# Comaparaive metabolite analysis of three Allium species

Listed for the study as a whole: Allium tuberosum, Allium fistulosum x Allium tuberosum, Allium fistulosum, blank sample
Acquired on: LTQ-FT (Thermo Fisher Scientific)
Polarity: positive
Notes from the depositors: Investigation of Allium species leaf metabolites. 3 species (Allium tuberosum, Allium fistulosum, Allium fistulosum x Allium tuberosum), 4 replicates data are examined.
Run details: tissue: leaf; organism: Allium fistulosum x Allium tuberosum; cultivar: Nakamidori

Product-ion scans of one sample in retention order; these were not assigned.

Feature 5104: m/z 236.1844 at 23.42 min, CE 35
(86.0775;100)  (87.1201;58)  (166.0761;38)

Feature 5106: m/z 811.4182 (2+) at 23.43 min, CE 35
(736.5959;100)  (680.1159;47)  (737.5119;21)  (1164.5225;16)  (987.7637;13)  (666.0710;13)  (1165.5408;12)  (787.9799;11)  (681.0222;10)  (723.0455;10)  (1042.5178;9)  (1065.4441;7)  (801.6978;7)  (788.6821;7)

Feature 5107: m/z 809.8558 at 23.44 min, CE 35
(736.3206;100)  (679.8145;47)  (787.9084;23)  (722.5156;18)  (665.9076;14)  (793.5916;7)  (781.8286;7)  (792.7432;6)  (308.2380;4)  (727.3210;4)  (626.3637;3)  (728.1002;3)  (421.3551;2)  (798.7558;2)

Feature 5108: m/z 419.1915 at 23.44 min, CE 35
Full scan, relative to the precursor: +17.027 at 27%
(407.8129;100)  (396.3494;78)  (406.6531;69)  (378.2253;67)  (382.1429;55)  (401.1634;54)  (288.1475;42)  (377.4198;25)  (373.2221;24)  (395.6797;21)  (410.9304;20)  (257.1365;18)  (404.8694;18)  (255.1063;15)

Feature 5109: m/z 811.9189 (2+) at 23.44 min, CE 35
(736.8108;100)  (680.2759;50)  (737.5274;45)  (788.5182;25)  (1165.5883;20)  (681.0776;19)  (722.8789;15)  (666.5393;15)  (793.7631;13)  (1164.5690;9)  (1043.3022;8)  (988.3232;8)  (1166.5896;8)  (1222.5621;8)

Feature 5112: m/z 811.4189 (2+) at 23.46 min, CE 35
(736.5880;100)  (680.5551;29)  (679.7879;25)  (788.1508;18)  (737.5026;18)  (1164.5538;16)  (666.1304;12)  (1165.4861;10)  (722.6390;9)  (801.7551;7)  (987.5098;7)  (1042.5204;7)  (1221.6311;6)  (793.1715;5)

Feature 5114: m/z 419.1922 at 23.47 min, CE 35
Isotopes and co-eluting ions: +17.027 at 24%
(378.0799;100)  (400.9946;44)  (402.7141;32)  (341.3369;20)  (372.9690;19)  (257.1805;16)  (273.0972;16)  (364.8820;15)  (374.2270;14)  (396.1396;13)  (323.1121;12)  (403.8337;10)  (255.1739;9)  (233.1697;8)

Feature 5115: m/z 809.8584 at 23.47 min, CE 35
(736.3568;100)  (679.8413;54)  (787.8764;19)  (722.5475;18)  (665.8790;14)  (793.0446;12)  (727.6325;5)  (308.2089;3)

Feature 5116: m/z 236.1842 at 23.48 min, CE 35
(86.0675;100)  (87.0870;58)  (166.0824;34)  (151.0592;2)

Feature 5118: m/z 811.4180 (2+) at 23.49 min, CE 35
(736.5751;100)  (680.5763;28)  (679.8622;27)  (737.4914;20)  (788.1467;17)  (1164.5715;16)  (722.6418;13)  (666.0923;11)  (1165.5663;10)  (793.5489;8)  (987.4338;7)  (1065.4590;6)  (801.7496;5)  (1221.5249;5)

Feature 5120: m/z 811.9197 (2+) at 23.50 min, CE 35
(736.7987;100)  (680.2682;48)  (737.5212;41)  (1165.5117;20)  (681.0363;18)  (788.4228;18)  (722.8781;13)  (666.2599;13)  (802.2253;11)  (794.0546;10)  (789.0667;9)  (1222.6162;8)  (1164.4473;7)  (1066.5876;7)

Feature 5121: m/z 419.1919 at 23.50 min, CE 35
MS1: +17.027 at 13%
(396.0450;100)  (407.9699;65)  (382.2025;40)  (377.9290;39)  (407.1714;25)  (401.2319;23)  (373.0084;20)  (404.0209;19)  (397.7031;17)  (406.1436;13)  (403.3360;13)  (410.6784;12)  (374.0085;10)  (326.1546;10)

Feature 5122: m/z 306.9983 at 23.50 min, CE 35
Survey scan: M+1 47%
(265.8506;100)  (144.9358;35)  (289.0685;34)  (184.1045;27)  (278.9879;23)  (280.1361;17)  (261.0038;15)  (205.1663;14)  (262.9308;14)  (287.7619;10)  (244.1725;9)  (157.0209;8)  (129.9468;7)  (250.8314;7)

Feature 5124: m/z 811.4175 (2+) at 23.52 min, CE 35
(736.2975;100)  (736.9200;88)  (680.5381;58)  (679.8301;47)  (788.1619;37)  (1164.4927;30)  (737.5646;27)  (722.6871;23)  (666.1211;23)  (1165.4971;17)  (1065.5288;13)  (793.6418;13)  (1221.5781;12)  (801.7633;11)

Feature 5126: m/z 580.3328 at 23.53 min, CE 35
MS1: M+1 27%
(332.2761;100)  (536.3455;53)  (314.2856;21)  (367.1547;5)  (494.3343;5)  (450.2282;5)  (374.3476;4)  (562.2029;4)  (550.2330;4)  (570.5081;4)  (518.3553;3)  (551.0436;3)  (500.3589;3)  (432.2723;3)

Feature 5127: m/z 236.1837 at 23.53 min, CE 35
(86.0665;100)  (87.1187;58)  (166.1275;39)  (151.0202;4)

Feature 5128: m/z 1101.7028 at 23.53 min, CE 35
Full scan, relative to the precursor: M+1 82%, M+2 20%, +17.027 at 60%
(666.3480;100)  (665.2614;85)  (1084.5079;30)  (648.3221;27)  (1044.3423;26)  (485.2921;23)  (647.2656;18)  (486.2835;17)  (607.1218;14)  (608.3138;13)  (1083.6340;11)  (892.4994;11)  (893.4674;9)  (339.1383;8)

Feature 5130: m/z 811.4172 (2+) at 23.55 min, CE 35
(736.5500;100)  (680.0513;45)  (788.0845;21)  (737.5029;19)  (1164.5809;18)  (666.0814;14)  (1165.6072;9)  (723.0452;9)  (680.9009;8)  (1221.5955;7)  (793.2108;7)  (1065.4285;6)  (794.1949;6)  (801.6830;5)

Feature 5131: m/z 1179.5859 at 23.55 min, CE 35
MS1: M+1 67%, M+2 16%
(1022.7314;100)  (1059.3190;74)  (925.8619;72)  (1154.9637;68)  (1162.1763;53)  (911.3022;52)  (1016.3813;46)  (709.0601;45)  (1135.4456;45)  (1152.9277;39)  (788.9647;38)  (758.6103;37)  (1078.7021;34)  (503.0543;33)

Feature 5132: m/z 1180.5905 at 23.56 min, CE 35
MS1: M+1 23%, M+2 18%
(1137.9081;100)  (765.1896;64)  (1010.2185;52)  (1036.3420;47)  (1156.8469;46)  (920.2250;44)  (989.7028;43)  (1015.6021;37)  (490.5474;31)  (609.4827;31)  (1031.3872;28)  (353.2674;27)  (1162.5796;23)  (1149.2871;23)

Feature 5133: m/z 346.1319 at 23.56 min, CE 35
(225.1367;100)  (328.2065;6)

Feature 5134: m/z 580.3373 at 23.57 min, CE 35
(332.2990;100)  (536.2814;54)  (314.3335;22)  (550.4033;14)  (367.2141;12)  (570.4413;7)  (562.3891;5)  (450.2954;5)  (374.3915;5)  (500.3481;5)  (494.3054;4)  (518.3895;4)  (368.1996;4)  (547.2286;4)

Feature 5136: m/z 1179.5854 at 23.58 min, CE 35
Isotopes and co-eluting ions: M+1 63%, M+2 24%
(1103.1381;100)  (1135.2490;33)  (633.2028;29)  (1119.5942;23)  (415.3211;12)  (1017.2690;9)

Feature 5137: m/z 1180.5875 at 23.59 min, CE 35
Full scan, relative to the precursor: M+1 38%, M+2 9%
(577.2305;100)  (1018.1329;59)  (1138.1940;58)  (669.2028;55)  (1033.4834;50)  (604.3943;37)  (412.5025;36)  (723.1456;33)  (971.0331;21)  (617.0726;20)  (999.0131;20)  (684.0153;17)  (739.5684;16)  (1031.5063;15)

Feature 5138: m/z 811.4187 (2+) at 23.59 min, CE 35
(736.6207;100)  (680.0659;43)  (737.4944;21)  (788.1751;16)  (1164.5359;15)  (722.5723;11)  (1165.5388;10)  (681.0185;9)  (666.5784;8)  (1065.4235;6)  (665.8503;6)  (794.0317;5)  (801.6625;5)  (1221.6487;5)

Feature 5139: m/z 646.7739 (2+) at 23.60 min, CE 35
(628.1691;100)  (602.5147;77)  (629.1442;54)  (584.1783;52)  (270.3418;51)  (432.2004;49)  (630.2040;41)  (524.4182;38)  (614.4011;36)  (586.0776;36)  (502.6578;36)  (503.7579;35)  (585.0221;34)  (537.5268;31)

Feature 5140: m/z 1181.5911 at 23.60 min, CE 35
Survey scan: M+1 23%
(578.2528;100)  (637.7971;95)  (1144.2305;85)  (1018.4336;80)  (1147.8684;73)  (1104.7300;65)  (857.1825;63)  (1035.4563;61)  (973.5986;60)  (838.7955;57)  (1041.5603;56)  (1119.2097;56)  (415.6691;53)  (1019.3003;47)

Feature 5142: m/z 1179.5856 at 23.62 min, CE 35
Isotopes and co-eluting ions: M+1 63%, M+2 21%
(1161.7997;100)  (1156.2664;91)  (920.7230;84)  (912.8228;75)  (1136.0426;37)  (1110.1688;34)  (1143.6582;27)  (470.8755;25)  (739.3977;24)  (958.6759;23)  (767.3569;18)  (1005.2964;16)  (415.0206;14)  (577.5525;9)

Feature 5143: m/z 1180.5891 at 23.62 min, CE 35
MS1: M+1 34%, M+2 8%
(1162.3658;100)  (415.3130;92)  (577.4421;71)  (943.9484;36)  (884.9843;33)  (1071.3395;33)  (739.4379;31)  (910.5653;29)  (1033.1851;28)  (533.5629;27)  (1160.5189;26)  (750.9510;22)  (801.8235;17)  (705.3040;17)

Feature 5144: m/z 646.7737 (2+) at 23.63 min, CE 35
(628.1696;100)  (629.2457;70)  (768.1519;42)  (565.5162;37)  (630.8205;33)  (523.3475;28)  (589.1347;26)  (603.1003;24)  (591.1619;24)  (602.2795;23)  (560.3207;22)  (556.2457;20)  (601.0550;18)  (593.5569;18)

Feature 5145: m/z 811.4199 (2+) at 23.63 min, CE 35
(736.5672;100)  (680.0533;49)  (737.4791;18)  (788.1164;18)  (1164.4675;16)  (681.0590;11)  (1165.5468;10)  (665.7773;9)  (794.1357;7)  (666.6155;7)  (1065.4734;7)  (723.1214;7)  (793.1745;6)  (722.3307;6)

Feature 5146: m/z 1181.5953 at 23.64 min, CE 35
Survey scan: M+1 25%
(810.9331;100)  (994.4348;70)  (1052.8530;66)  (1121.3629;66)  (384.1877;66)  (1140.4269;65)  (1075.4019;57)  (754.3146;55)  (808.7046;54)  (1024.9966;45)  (1060.6436;43)  (785.5081;39)  (1116.8422;36)  (924.2711;31)

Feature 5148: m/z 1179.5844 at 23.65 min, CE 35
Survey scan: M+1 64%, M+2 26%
(1122.5327;100)  (1159.6046;56)  (1161.4653;52)  (1003.3596;40)  (837.5676;33)  (1016.8406;25)  (1155.8048;25)  (1150.6699;22)  (1133.8799;21)  (666.4206;12)  (1059.1763;10)  (588.1665;9)  (577.1603;7)

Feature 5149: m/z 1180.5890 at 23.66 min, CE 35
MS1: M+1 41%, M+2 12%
(1053.2306;100)  (1086.5424;55)  (577.3827;53)  (1083.3479;41)  (1125.5198;41)  (1126.8066;36)  (1162.1558;33)  (415.3443;29)  (584.3945;20)  (769.6974;19)  (661.5747;19)  (708.5177;18)  (1034.4082;17)  (803.2942;17)

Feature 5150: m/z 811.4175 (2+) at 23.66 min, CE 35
(736.5796;100)  (680.0833;45)  (737.4708;22)  (1164.5332;17)  (788.5759;13)  (722.5923;10)  (1165.5463;10)  (787.8671;9)  (681.0465;9)  (665.8557;9)  (793.1525;8)  (1065.4996;7)  (801.7458;7)  (1221.5679;7)

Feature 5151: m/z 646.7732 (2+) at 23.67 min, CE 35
(628.1979;100)  (560.1462;64)  (497.1710;63)  (565.4182;61)  (484.4855;54)  (548.8481;54)  (629.2626;46)  (614.1765;41)  (601.7323;36)  (603.2471;35)  (270.2377;35)  (837.9266;34)  (556.2704;32)  (630.7082;31)

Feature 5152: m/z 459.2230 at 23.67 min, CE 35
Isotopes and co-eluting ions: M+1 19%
(306.1724;100)  (288.3076;54)  (443.0447;42)  (441.1834;28)  (440.2883;24)  (414.7441;22)  (399.1023;18)  (444.0050;18)  (304.2789;17)  (412.9724;12)  (392.9392;12)  (372.8328;11)  (401.0775;10)  (431.4373;10)

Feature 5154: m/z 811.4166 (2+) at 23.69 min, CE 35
(736.6048;100)  (680.0888;42)  (1164.5170;16)  (737.5372;14)  (722.6673;13)  (666.0900;12)  (788.5672;9)  (1165.5117;9)  (680.9537;9)  (787.8569;8)  (793.1365;8)  (801.7710;7)  (1065.5562;7)  (794.0668;6)

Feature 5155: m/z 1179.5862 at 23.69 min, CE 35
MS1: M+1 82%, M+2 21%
(919.0945;100)  (977.5518;96)  (1166.6737;91)  (1119.0051;91)  (653.4532;75)  (880.8599;60)  (1114.2048;46)  (881.6981;38)  (679.4821;37)  (1147.9028;25)  (1009.3649;14)  (1017.2673;12)  (855.3337;8)

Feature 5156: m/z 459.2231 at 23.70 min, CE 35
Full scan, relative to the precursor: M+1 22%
(443.0946;100)  (306.3233;82)  (441.0612;61)  (450.2575;37)  (427.9544;31)  (443.8410;27)  (288.2785;27)  (412.9113;23)  (400.8901;22)  (387.1319;17)  (357.1664;14)  (364.9448;14)  (442.1941;14)  (304.1044;13)

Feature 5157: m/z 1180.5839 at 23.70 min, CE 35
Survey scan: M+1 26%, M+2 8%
(1159.9197;100)  (382.1921;49)  (1113.9753;45)  (1136.0789;36)  (1034.7015;33)  (692.5890;30)  (570.5985;28)  (1005.5986;15)  (378.9027;7)  (1017.9307;7)  (856.5385;6)  (928.1571;6)

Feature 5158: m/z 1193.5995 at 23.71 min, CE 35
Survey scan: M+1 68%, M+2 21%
(1175.5260;100)  (1031.7091;97)  (1146.3761;78)  (879.6519;65)  (1003.2373;64)  (1131.5981;49)  (668.9917;45)  (1102.9984;43)  (1171.1448;41)  (1056.3428;38)  (1101.4543;33)  (1016.4766;19)

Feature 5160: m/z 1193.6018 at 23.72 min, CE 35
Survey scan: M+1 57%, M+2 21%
(1175.0850;100)  (991.5574;31)  (862.2991;26)  (868.4449;25)  (1135.0962;25)  (981.2963;23)  (735.3943;22)  (1130.0510;21)  (1143.7104;20)  (903.6387;18)  (1031.4064;14)  (740.1339;12)  (669.4843;12)  (1157.1029;11)

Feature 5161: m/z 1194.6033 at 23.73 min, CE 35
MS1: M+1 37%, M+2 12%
(723.2356;100)  (577.3386;79)  (1013.1487;37)  (1176.2747;35)  (930.2983;32)  (849.2970;25)  (415.3636;23)  (705.2986;23)  (578.2950;21)  (920.3783;20)  (832.5675;20)  (1031.4414;19)  (669.2125;19)  (1133.4886;18)

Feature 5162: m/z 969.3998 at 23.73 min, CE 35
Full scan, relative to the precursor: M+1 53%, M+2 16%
(789.1383;100)  (645.0676;56)  (807.1470;44)  (951.2571;33)  (636.2830;21)  (492.1742;17)  (757.2208;11)  (775.2629;11)  (933.2238;7)  (919.1144;6)  (613.1182;5)  (627.1104;5)  (806.3033;5)  (937.4122;5)

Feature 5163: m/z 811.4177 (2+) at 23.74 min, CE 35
(737.0195;100)  (736.2746;99)  (680.0866;78)  (788.0432;30)  (1164.5089;28)  (722.6447;22)  (1165.4852;20)  (666.6680;16)  (665.8875;13)  (801.6698;13)  (680.8751;13)  (1065.4857;13)  (793.2748;9)  (994.5049;8)

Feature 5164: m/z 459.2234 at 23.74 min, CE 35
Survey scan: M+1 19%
(442.3995;100)  (443.1114;100)  (288.2149;93)  (441.1839;76)  (377.7547;72)  (306.1939;68)  (444.1377;64)  (398.8740;58)  (445.3168;51)  (205.1161;46)  (427.1437;44)  (338.1699;41)  (432.3790;40)  (418.0375;31)

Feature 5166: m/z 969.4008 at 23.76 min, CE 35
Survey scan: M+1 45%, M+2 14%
(645.0395;100)  (789.1727;58)  (807.1566;50)  (951.1276;34)  (492.1401;34)  (937.1169;13)  (613.1690;12)  (775.2358;12)  (636.3239;10)  (933.1874;7)  (757.1747;7)  (919.1434;4)  (806.4092;4)  (627.1559;4)

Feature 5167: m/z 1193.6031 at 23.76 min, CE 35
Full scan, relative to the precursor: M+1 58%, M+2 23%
(1031.2529;100)  (995.2338;64)  (1175.2402;59)  (415.2299;45)  (834.9293;39)  (1143.0345;23)  (687.4858;22)  (1089.4138;21)  (1037.6134;19)  (1161.1025;10)  (638.1555;7)

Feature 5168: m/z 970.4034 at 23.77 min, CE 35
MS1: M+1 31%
(645.1304;100)  (807.0443;60)  (789.1159;34)  (492.1524;31)  (951.1776;21)  (775.1628;10)  (613.1393;10)  (937.1511;10)  (636.2338;7)  (646.1706;5)  (808.0735;4)  (480.1903;4)  (790.1560;4)  (757.1954;4)

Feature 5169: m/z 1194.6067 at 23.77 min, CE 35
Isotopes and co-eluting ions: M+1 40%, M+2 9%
(577.1570;100)  (723.3208;57)  (1031.2570;49)  (868.4587;42)  (1177.1265;39)  (415.4307;35)  (612.2480;35)  (870.0063;33)  (1032.2888;32)  (1106.0498;29)  (885.1481;28)  (970.3553;26)  (849.4095;26)  (1073.1433;25)

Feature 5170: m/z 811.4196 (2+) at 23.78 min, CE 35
(736.5964;100)  (680.1924;55)  (1164.5144;17)  (737.4970;17)  (788.6011;14)  (1165.4948;9)  (787.8644;9)  (666.5432;8)  (793.0970;8)  (723.1011;7)  (1065.4738;7)  (722.3425;7)  (665.8166;7)  (801.7528;6)

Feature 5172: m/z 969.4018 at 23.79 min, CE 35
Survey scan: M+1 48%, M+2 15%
(645.0863;100)  (806.9465;55)  (492.2474;50)  (937.2233;23)  (789.1567;19)  (951.1792;16)  (613.0807;15)  (775.1353;12)  (369.1411;7)  (919.2039;6)  (636.1855;6)  (923.4855;5)  (460.2867;5)  (432.2350;5)

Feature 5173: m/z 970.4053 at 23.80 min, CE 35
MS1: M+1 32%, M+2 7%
(645.1140;100)  (806.9771;63)  (492.1733;33)  (789.1520;15)  (613.1161;14)  (951.1201;11)  (937.1700;11)  (775.1321;10)  (432.2294;4)  (919.1948;3)  (369.2240;3)  (460.2725;3)  (480.2456;3)  (636.3607;3)

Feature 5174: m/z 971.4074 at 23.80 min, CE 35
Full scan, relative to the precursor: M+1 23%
(646.1725;100)  (647.1346;89)  (809.3549;74)  (493.1332;69)  (645.2795;60)  (808.0213;50)  (492.1552;43)  (494.2708;38)  (924.4193;38)  (953.3120;35)  (938.0670;33)  (939.1954;33)  (808.7538;27)  (614.1537;26)

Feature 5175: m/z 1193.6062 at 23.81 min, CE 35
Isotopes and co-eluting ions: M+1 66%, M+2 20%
(573.6167;100)  (577.4310;100)  (1078.5674;81)  (1117.2438;70)  (1031.6589;54)  (703.5452;49)  (869.1559;34)  (689.1027;33)  (867.5565;29)  (976.9224;28)  (849.5715;24)  (1080.0764;22)

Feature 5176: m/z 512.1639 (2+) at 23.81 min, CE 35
(430.8767;100)  (350.1242;44)  (699.1268;42)  (698.4289;10)  (451.6934;6)  (432.0233;5)  (422.3043;5)  (421.6177;4)  (433.0235;4)  (861.1227;3)  (434.0873;2)  (481.9298;2)  (498.7477;2)

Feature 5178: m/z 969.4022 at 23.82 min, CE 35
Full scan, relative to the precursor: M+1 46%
(645.1208;100)  (492.1302;52)  (807.1311;43)  (613.2342;26)  (937.2973;17)  (775.0375;12)  (789.3674;12)  (806.4796;11)  (951.2546;10)  (923.4318;9)  (432.2089;7)  (369.2530;6)  (460.1993;5)  (919.3161;5)

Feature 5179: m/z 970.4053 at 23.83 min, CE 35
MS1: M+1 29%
(645.0989;100)  (807.0617;63)  (492.1464;31)  (613.1737;18)  (775.1369;11)  (937.1552;11)  (951.1758;8)  (789.1420;7)  (460.1684;4)  (369.1284;3)  (432.2150;2)  (779.1017;2)  (757.3094;2)  (923.4370;2)

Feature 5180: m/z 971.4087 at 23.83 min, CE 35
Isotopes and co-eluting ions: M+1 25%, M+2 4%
(647.1558;100)  (646.1672;80)  (809.0664;74)  (493.1664;45)  (494.2758;40)  (645.0270;37)  (791.3840;33)  (925.3818;32)  (939.1922;30)  (492.2567;29)  (615.0340;25)  (808.0638;21)  (613.0834;17)  (777.1136;16)

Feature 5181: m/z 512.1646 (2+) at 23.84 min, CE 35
(430.8748;100)  (350.0737;43)  (699.0300;43)  (451.6152;9)  (422.0059;9)  (698.1680;7)  (450.8649;5)  (370.4938;5)  (431.9002;4)  (442.5924;4)  (667.1918;4)  (432.5834;4)  (861.1985;3)  (666.4074;3)

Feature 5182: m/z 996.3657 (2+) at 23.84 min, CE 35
(806.9990;100)  (861.1127;90)  (645.0945;41)  (829.0769;37)  (834.0859;27)  (1023.1060;26)  (968.9187;16)  (1185.1095;16)  (860.3553;14)  (914.7964;12)  (818.0518;11)  (492.1977;10)  (1022.3400;7)  (775.0026;5)

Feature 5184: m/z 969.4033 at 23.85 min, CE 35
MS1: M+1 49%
(645.1190;100)  (807.1738;61)  (492.1934;60)  (937.1859;25)  (613.3071;19)  (775.0861;16)  (789.2033;9)  (460.1617;8)  (432.2877;8)  (923.4618;8)  (919.0342;7)  (806.5571;7)  (369.1900;7)  (371.0392;5)

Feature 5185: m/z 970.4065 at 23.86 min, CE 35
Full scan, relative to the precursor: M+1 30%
(645.1105;100)  (806.9958;62)  (492.1873;32)  (613.1628;19)  (775.1134;12)  (937.1232;12)  (951.2512;6)  (460.1915;5)  (789.3311;4)  (369.1843;3)  (432.1896;3)  (416.3566;3)  (480.1785;3)  (778.9690;2)

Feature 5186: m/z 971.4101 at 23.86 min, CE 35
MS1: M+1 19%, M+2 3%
(647.1195;100)  (809.2375;80)  (939.3286;72)  (646.2491;56)  (492.1251;48)  (494.2040;37)  (493.2149;37)  (645.1290;37)  (615.1361;27)  (925.4903;25)  (614.1402;22)  (808.5043;22)  (370.1873;19)  (434.2097;18)

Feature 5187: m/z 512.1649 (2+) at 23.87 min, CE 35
(430.9078;100)  (699.0450;41)  (350.1345;40)  (422.0040;8)  (451.4921;7)  (666.9345;6)  (431.8693;3)  (442.4139;2)  (450.4065;2)  (433.9448;2)

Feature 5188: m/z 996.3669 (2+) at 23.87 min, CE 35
(807.0286;100)  (861.1757;85)  (645.0371;36)  (1022.9644;34)  (829.1891;33)  (834.0251;30)  (969.0228;21)  (1185.0056;16)  (860.3385;10)  (914.7421;9)  (818.1429;8)  (775.1492;8)  (835.1060;7)  (613.0971;6)

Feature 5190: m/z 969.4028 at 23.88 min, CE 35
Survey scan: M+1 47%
(645.0422;100)  (492.0475;50)  (807.1163;47)  (613.0884;27)  (937.2607;26)  (775.0693;14)  (923.3063;13)  (951.3925;11)  (460.3030;11)  (432.2109;9)  (806.4881;7)  (789.2879;6)  (369.2451;5)  (595.1499;5)

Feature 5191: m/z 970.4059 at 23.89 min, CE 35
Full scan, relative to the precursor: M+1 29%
(645.0850;100)  (807.0535;70)  (492.1820;36)  (613.1144;24)  (775.1269;12)  (937.2047;12)  (951.1641;7)  (460.1461;5)  (789.1482;4)  (432.3279;4)  (779.0706;3)  (480.2333;3)  (369.1976;3)  (923.4018;2)

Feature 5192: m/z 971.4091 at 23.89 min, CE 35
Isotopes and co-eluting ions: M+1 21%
(646.2070;100)  (493.1610;77)  (807.9490;69)  (809.1872;69)  (647.3004;68)  (645.2673;44)  (492.2758;41)  (924.4761;39)  (614.1778;33)  (494.2972;30)  (952.3659;25)  (939.2626;18)  (370.1987;17)  (790.3834;16)

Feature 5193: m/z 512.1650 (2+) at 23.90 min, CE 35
(430.8970;100)  (350.2057;37)  (699.1920;34)  (451.4692;12)  (667.1574;6)  (433.3496;6)  (422.1664;6)  (482.1321;4)  (861.0154;4)  (697.9445;4)  (450.7999;2)  (432.0486;2)  (341.1997;2)  (666.1424;2)

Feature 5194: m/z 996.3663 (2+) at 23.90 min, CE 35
(807.0356;100)  (860.1444;74)  (833.5028;63)  (645.0677;56)  (859.2261;53)  (828.1648;41)  (1022.0341;28)  (861.0669;26)  (817.6576;26)  (808.0610;24)  (914.4569;23)  (834.3391;21)  (827.1722;20)  (1021.1011;17)

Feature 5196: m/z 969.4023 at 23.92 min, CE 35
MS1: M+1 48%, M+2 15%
(645.1472;100)  (492.1115;77)  (807.0381;49)  (613.1035;33)  (951.2192;20)  (923.2952;19)  (460.2534;18)  (775.2139;17)  (937.4556;17)  (936.8179;14)  (432.2950;13)  (788.9417;8)  (448.2205;7)  (369.2226;6)

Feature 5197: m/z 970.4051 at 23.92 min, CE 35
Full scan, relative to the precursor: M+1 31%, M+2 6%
(645.0510;100)  (807.0353;69)  (492.1666;38)  (613.0962;22)  (937.1735;15)  (775.1319;12)  (951.1541;12)  (789.1350;9)  (646.0300;6)  (432.2936;4)  (808.1207;4)  (460.1652;4)  (369.2567;4)  (493.1945;3)

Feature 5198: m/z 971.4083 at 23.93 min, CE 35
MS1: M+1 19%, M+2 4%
(646.1202;100)  (647.2211;98)  (809.2158;78)  (645.1811;73)  (492.2438;58)  (952.8379;56)  (938.8657;41)  (493.0873;40)  (808.0734;39)  (494.3669;38)  (615.2085;35)  (791.1942;33)  (925.3023;26)  (777.3901;25)

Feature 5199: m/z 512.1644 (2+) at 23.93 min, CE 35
(430.8918;100)  (350.0548;46)  (699.1166;45)  (451.4835;15)  (667.0049;8)  (422.0093;8)  (431.8748;7)  (493.2928;6)  (697.8439;5)  (494.0078;4)  (333.8780;4)  (414.8859;4)  (861.2019;3)  (467.6992;3)

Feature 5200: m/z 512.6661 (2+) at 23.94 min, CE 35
(431.0615;100)  (350.1965;40)  (699.0659;31)  (700.1742;8)  (667.1562;8)  (422.1242;7)  (432.2110;4)  (433.1755;3)  (451.0323;3)  (451.7860;3)  (861.0971;2)

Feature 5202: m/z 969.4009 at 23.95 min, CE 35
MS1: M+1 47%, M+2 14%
(645.2110;100)  (807.0102;58)  (492.2452;38)  (789.2479;28)  (951.2206;24)  (613.1194;20)  (937.0788;18)  (775.1872;14)  (923.3436;8)  (918.9648;7)  (933.1092;7)  (757.1251;6)  (771.1423;6)  (460.1976;5)

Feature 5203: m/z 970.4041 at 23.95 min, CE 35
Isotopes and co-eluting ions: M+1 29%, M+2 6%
(645.1407;100)  (807.0456;50)  (951.1218;34)  (789.1507;31)  (492.1987;30)  (646.1556;24)  (952.1165;24)  (613.2080;21)  (808.1372;18)  (790.1385;14)  (493.0894;13)  (938.2454;11)  (937.1765;10)  (915.0416;10)

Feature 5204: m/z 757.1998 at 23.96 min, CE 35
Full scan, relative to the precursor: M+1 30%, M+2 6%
(287.1700;100)  (448.9952;79)  (309.0072;45)  (739.1063;38)  (675.8046;21)  (594.4075;18)  (387.1657;17)  (637.3227;16)  (696.1501;14)  (576.4604;12)  (458.3343;12)  (635.2137;12)  (526.7916;11)  (595.2137;10)

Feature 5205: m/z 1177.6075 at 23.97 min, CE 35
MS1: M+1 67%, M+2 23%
(577.1125;100)  (849.0664;84)  (723.4943;70)  (485.9321;61)  (725.4071;60)  (1141.7058;58)  (1158.9333;57)  (1031.0920;41)  (525.2596;39)  (1145.1411;38)  (407.0689;38)  (777.3099;38)  (673.3610;34)  (694.1794;33)

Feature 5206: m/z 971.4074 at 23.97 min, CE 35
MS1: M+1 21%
(953.3759;100)  (809.1128;57)  (791.1870;44)  (493.1325;28)  (647.1349;28)  (939.2457;28)  (646.2569;25)  (494.2056;24)  (790.1509;20)  (491.9174;17)  (935.1474;15)  (807.6804;13)  (952.5905;13)  (757.4722;13)

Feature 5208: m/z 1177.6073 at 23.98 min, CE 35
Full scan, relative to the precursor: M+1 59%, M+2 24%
(869.7113;100)  (513.1016;91)  (1150.6609;79)  (849.0654;68)  (897.4381;44)  (1159.7382;38)  (1158.9531;32)  (1083.2942;32)  (947.4963;27)  (820.5714;23)  (685.4136;22)

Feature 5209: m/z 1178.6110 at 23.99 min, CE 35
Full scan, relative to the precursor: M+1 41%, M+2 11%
(577.2104;100)  (415.2311;85)  (723.2514;83)  (687.1583;40)  (833.2294;38)  (869.3173;32)  (885.6055;32)  (1015.4844;31)  (397.1949;29)  (851.3567;27)  (543.1808;25)  (525.4749;24)  (1141.2456;24)  (1031.4763;22)

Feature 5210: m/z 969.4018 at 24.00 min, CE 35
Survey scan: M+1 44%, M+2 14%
(951.1240;100)  (789.1637;82)  (645.1652;63)  (807.1522;60)  (492.1708;32)  (937.2392;27)  (915.2712;23)  (771.2171;18)  (919.0186;17)  (933.2679;16)  (775.1088;16)  (753.3998;15)  (613.2309;14)  (806.2505;12)

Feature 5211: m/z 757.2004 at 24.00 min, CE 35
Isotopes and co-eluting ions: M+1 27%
(287.1622;100)  (449.1758;76)  (553.3515;56)  (309.1221;52)  (593.0942;45)  (595.2748;29)  (738.6475;27)  (675.5943;27)  (608.9393;20)  (725.3335;19)  (434.9517;18)  (661.3760;16)  (495.5300;16)  (723.8018;15)

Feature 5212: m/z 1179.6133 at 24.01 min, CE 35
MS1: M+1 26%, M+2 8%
(1151.0034;100)  (1145.7268;45)  (1147.3828;42)  (1080.6387;41)  (1024.9338;32)  (1160.7197;27)  (760.3860;26)  (1017.9668;26)  (1023.1858;24)  (525.5157;19)  (517.1575;17)  (1143.2771;16)  (953.3779;15)  (1033.6217;10)

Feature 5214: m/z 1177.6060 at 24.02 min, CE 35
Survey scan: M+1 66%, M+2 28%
(961.3685;100)  (1003.8175;90)  (1160.0112;69)  (851.5491;46)  (525.4520;41)  (1015.3312;28)  (813.2752;23)  (415.3099;22)  (579.5058;16)  (1010.8347;14)  (871.3003;12)

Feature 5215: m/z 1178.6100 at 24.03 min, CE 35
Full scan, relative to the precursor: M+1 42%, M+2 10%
(723.2683;100)  (415.2769;88)  (577.2367;87)  (885.1567;69)  (869.1664;39)  (687.3625;35)  (739.2870;33)  (397.3961;26)  (1031.3533;18)  (1015.2565;16)  (996.8789;15)  (724.2764;13)  (526.4316;13)  (1024.1499;11)

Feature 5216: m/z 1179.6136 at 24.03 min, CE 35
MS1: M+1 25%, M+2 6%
(822.6476;100)  (1015.9609;93)  (1092.9258;65)  (999.2112;60)  (1161.1392;59)  (741.4653;56)  (1074.4220;53)  (723.3297;46)  (1057.4666;45)  (837.2142;43)  (1125.3676;41)  (1147.2449;38)  (868.9740;30)  (856.9785;27)

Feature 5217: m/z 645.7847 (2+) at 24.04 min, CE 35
(613.2382;100)  (627.1523;70)  (436.1902;60)  (492.3550;42)  (483.3412;40)  (628.2235;37)  (523.0253;36)  (569.6184;27)  (209.2697;22)  (524.0707;20)  (559.2736;20)  (584.0833;19)  (389.0239;17)  (594.3425;17)
